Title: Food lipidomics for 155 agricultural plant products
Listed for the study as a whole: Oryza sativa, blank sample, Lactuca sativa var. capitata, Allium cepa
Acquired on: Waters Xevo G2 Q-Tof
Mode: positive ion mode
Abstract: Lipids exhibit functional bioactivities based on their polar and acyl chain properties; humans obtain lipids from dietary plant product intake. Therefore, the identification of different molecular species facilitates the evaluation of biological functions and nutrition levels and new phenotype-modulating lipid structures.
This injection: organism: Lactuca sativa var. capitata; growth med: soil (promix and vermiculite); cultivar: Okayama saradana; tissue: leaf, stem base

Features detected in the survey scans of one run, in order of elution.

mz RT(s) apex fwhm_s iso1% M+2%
103.9561 805 6.1e2 6 - -
279.0869 806 3.0e2 1 - -
170.1273 807 4.2e2 4 - -
103.9500 809 5.6e2 2 - -
118.0876 809 5.3e2 5 - -
170.1330 809 4.5e2 4 - -
105.9549 809 3.1e2 3 - -
190.9602 810 8.5e2 2 - -
182.9820 810 3.9e2 2 - -
714.4998 810 3.3e2 2 - -
147.9320 811 9.2e2 5 - -
149.9290 811 8.4e2 2 - -
190.9531 812 4.1e2 3 - -
190.9593 814 3.8e2 1 - -
146.9809 815 1.5e3 13 - -
170.1299 815 4.9e2 8 - -
129.1027 815 4.5e2 1 - -
118.0874 820 5.7e2 2 - -
188.9579 821 6.0e2 4 - -
714.5161 822 3.4e2 2 - -
147.9316 822 7.8e2 12 - -
118.0843 822 3.8e2 4 - -
103.9563 822 5.3e2 2 - -
171.1495 822 3.3e2 2 - -
197.0019 823 3.5e2 3 - -
190.9570 824 8.3e2 6 - -
149.9337 824 7.2e2 3 - -
188.9620 824 4.6e2 3 - -
182.9878 824 2.9e2 5 - -
170.1297 826 6.2e2 3 - -
147.9801 826 3.2e2 2 - -
118.0889 826 4.4e2 5 - -
149.9310 827 8.8e2 8 - -
190.9609 827 8.0e2 2 - -
155.9756 828 3.3e2 2 - -
105.9553 828 2.9e2 1 - -
147.9327 829 8.0e2 18 - -
103.9536 829 3.1e2 2 - -
118.0830 829 3.0e2 2 - -
188.9583 830 8.9e2 6 - -
